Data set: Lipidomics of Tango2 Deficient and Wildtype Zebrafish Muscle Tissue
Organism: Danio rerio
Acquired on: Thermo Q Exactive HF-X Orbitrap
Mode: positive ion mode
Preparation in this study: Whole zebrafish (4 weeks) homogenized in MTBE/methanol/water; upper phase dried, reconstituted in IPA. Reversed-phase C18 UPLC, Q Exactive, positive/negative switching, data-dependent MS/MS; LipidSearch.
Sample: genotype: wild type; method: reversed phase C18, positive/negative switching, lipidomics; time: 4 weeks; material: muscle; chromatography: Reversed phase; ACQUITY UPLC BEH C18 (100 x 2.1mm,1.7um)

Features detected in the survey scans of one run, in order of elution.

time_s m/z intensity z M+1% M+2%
640 1623.2154 8.0e6 - - -
640 880.6452 6.5e6 - - -
641 1596.1974 4.5e7 1 91 -
641 226.1203 6.0e6 - - -
641 1491.1168 5.9e6 - - -
641 478.3296 5.3e6 - - -
643 522.3559 5.6e6 - - -
643 504.3452 5.2e6 - - -
644 496.3402 1.0e7 - - -
644 1581.1903 9.5e6 - - -
645 1510.1198 2.5e7 1 87 58
645 766.5950 1.3e7 1 48 -
645 1622.2057 1.0e7 - - -
645 685.5417 6.8e6 - - -
645 1480.1469 5.8e6 - - -
645 755.1845 4.6e6 - - -
645 1425.3976 3.4e6 - - -
646 264.2687 5.1e7 1 17 -
646 1492.1839 3.1e7 1 73 -
646 744.5909 3.0e7 1 45 -
646 738.5450 3.0e7 1 54 -
646 764.5591 2.8e7 - - -
646 1530.1897 2.0e7 1 83 -
646 1491.1889 1.9e7 - - -
646 1537.1409 1.6e7 1 52 -
646 1466.1559 1.4e7 1 67 -
646 502.4987 1.4e7 - - -
646 538.5197 1.2e7 - - -
646 798.5380 1.2e7 1 65 -
646 623.5397 7.6e6 - - -
646 723.4944 5.2e6 - - -
648 772.5847 5.0e7 1 50 -
648 818.6065 5.0e7 1 46 -
648 706.5748 4.6e7 1 37 -
648 782.6077 4.4e7 1 38 -
648 780.5537 2.9e7 1 51 -
648 759.5734 2.4e7 - - -
648 639.5354 1.4e7 1 53 -
648 783.6443 1.2e7 1 55 -
648 809.6255 1.1e7 - - -
648 832.5857 1.0e7 - - -
648 1517.2080 1.0e7 - - -
648 337.2739 9.5e6 1 28 -
648 1557.2019 9.1e6 - - -
648 333.2790 7.4e6 - - -
648 726.5867 7.1e6 - - -
648 730.5757 6.5e6 - - -
648 838.5568 6.4e6 - - -
648 874.6331 5.5e6 - - -
648 741.5558 5.4e6 - - -
648 753.6114 4.8e6 - - -
648 1604.1347 4.4e6 - - -
648 359.2580 3.8e6 - - -
649 732.5901 5.4e7 1 64 -
649 645.5457 5.3e7 1 45 11
649 758.6076 4.9e7 1 40 -
649 663.4545 3.8e7 1 46 12
649 747.5720 1.8e7 - - -
649 218.8390 1.3e7 - - -
649 806.6084 1.1e7 1 52 -
649 792.5953 1.0e7 - - -
649 1563.1273 8.5e6 1 99 -
649 607.3912 7.6e6 - - -
649 389.3049 3.8e6 - - -
649 551.3287 3.2e6 - - -
650 313.2738 5.5e7 1 18 -
650 842.6284 4.6e7 1 56 16
650 824.5571 2.1e7 1 54 21
650 639.4969 2.0e7 1 46 -
650 261.2215 1.9e7 - - -
650 613.4801 1.1e7 - - -
650 1620.1965 1.0e7 1 101 -
650 1634.2184 9.9e6 1 86 -
650 1624.2282 8.5e6 1 62 45
650 1583.1832 6.1e6 - - -
650 700.5287 5.7e6 - - -
650 1592.1778 5.3e6 - - -
650 524.3717 4.9e6 - - -
650 1628.2209 4.7e6 - - -
650 243.2109 4.3e6 - - -
650 655.4707 4.0e6 - - -
650 1278.3557 3.1e6 1 75 -
651 964.6799 3.7e7 1 60 -
651 1504.1326 2.2e7 1 94 -
651 615.5354 6.3e6 - - -
651 561.4873 3.1e6 - - -
653 1554.1500 4.5e7 1 97 55
653 846.6387 2.6e7 1 54 -
653 1530.1466 2.5e7 1 85 -
653 1528.1332 1.4e7 1 96 -
653 551.5041 1.0e7 1 38 -
653 692.5220 8.9e6 - - -
653 1478.1204 7.8e6 1 90 -
653 1648.2273 5.7e6 1 70 -
653 1722.4699 3.1e6 - - -
653 299.2581 2.2e6 - - -
654 1516.1325 2.9e7 1 79 -
654 815.6298 2.5e7 1 27 -
654 1606.2194 2.3e7 1 126 61
654 1436.0713 2.1e7 1 82 48
654 1562.1142 1.7e7 - - -
654 726.5431 1.6e7 1 49 -
654 790.5384 1.3e7 1 57 -
654 218.8432 1.3e7 - - -
654 341.3053 1.1e7 - - -
654 330.2791 5.4e6 - - -
654 1502.1155 4.7e6 - - -
654 1206.3377 3.8e6 - - -
654 1796.4892 2.6e6 - - -
655 1594.2179 5.6e7 1 103 56
655 1496.1697 5.4e7 1 86 45
655 1462.0867 4.8e7 1 96 43
655 1542.1495 4.8e7 1 98 -
655 1492.1341 4.3e7 1 90 -
655 1568.2008 2.9e7 1 104 81
655 1466.1175 1.4e7 1 78 43
655 1582.2081 1.4e7 - - -
655 308.2948 1.1e7 - - -
655 1483.1581 7.6e6 1 55 -
655 740.5200 6.1e6 1 46 -
655 1565.1445 6.1e6 - - -
655 1511.0851 3.8e6 - - -
655 310.3106 3.6e6 - - -
656 1518.1493 5.2e7 1 82 -
656 658.5409 3.9e7 1 44 -
656 641.5150 2.7e7 1 41 -
656 1584.1986 1.7e7 1 61 -
656 848.6552 1.4e7 1 55 -
656 766.5377 1.4e7 1 54 -
656 1636.2312 7.4e6 1 129 60
656 623.5030 4.7e6 - - -
656 1616.2241 4.3e6 - - -
656 663.4957 3.5e6 - - -
656 495.2662 3.3e6 - - -
658 1586.2128 3.4e7 - - -
658 1610.2130 3.4e7 1 106 73
658 684.5571 2.9e7 1 42 12
658 803.6344 2.8e7 1 45 -
658 667.5306 2.0e7 1 42 -
658 1588.2261 2.0e7 1 36 -
658 795.6406 1.5e7 - - -
658 757.6215 1.2e7 - - -
658 780.6106 9.9e6 1 56 -
658 510.3558 5.8e6 - - -
658 311.2368 5.1e6 - - -
658 772.6414 4.6e6 - - -
658 710.5935 4.6e6 - - -
658 649.5188 4.6e6 - - -
658 293.2259 2.5e6 - - -
659 558.5249 3.8e7 1 43 -
659 537.5357 1.9e7 1 44 -
659 1764.2876 1.4e7 1 115 66
659 282.2792 1.2e7 1 20 -
659 956.6719 1.1e7 1 55 -
659 576.5359 5.5e6 - - -
659 540.5145 4.8e6 - - -
659 281.2952 3.4e6 - - -
659 703.5759 3.3e6 - - -
659 728.5582 3.2e6 - - -
659 1738.2756 3.1e6 1 97 -
659 1575.4308 2.3e6 - - -
660 534.5246 2.4e7 1 41 -
660 540.5353 1.6e7 1 33 -
660 643.5303 1.5e7 - - -
660 1495.0939 9.8e6 - - -
660 1545.1181 9.4e6 - - -
660 278.2844 6.5e6 - - -
660 284.2949 4.0e6 - - -
660 1650.2368 3.3e6 - - -
660 828.5519 2.8e6 - - -
661 385.2739 4.3e7 1 28 -
661 392.2925 3.7e7 1 22 -
661 665.5513 3.4e7 1 47 -
661 1587.2167 3.3e7 - - -
661 798.5420 2.9e7 1 47 -
661 797.6585 1.8e7 1 43 -
661 294.3158 1.8e7 1 22 -
661 801.5846 1.4e7 - - -
661 522.5249 1.2e7 1 35 -
661 1538.1330 9.9e6 - - -
661 802.5779 9.2e6 1 60 -
661 508.2824 8.5e6 - - -
661 740.6035 8.0e6 - - -
661 790.6345 7.4e6 1 76 -
661 1590.1897 5.2e6 - - -
661 250.2529 4.6e6 - - -
661 307.2996 4.6e6 - - -
661 354.2792 4.5e6 - - -
661 325.2737 3.1e6 - - -
663 821.6582 3.8e7 - - -
663 769.6232 3.3e7 - - -
663 764.5602 2.5e7 1 53 -
663 1526.1421 1.1e7 - - -
663 795.6090 1.0e7 - - -
663 688.5271 9.0e6 1 37 -
663 803.6653 4.8e6 - - -
663 306.2792 4.5e6 - - -
663 389.3051 3.6e6 - - -
663 608.3957 2.7e6 - - -
663 782.5115 2.6e6 - - -
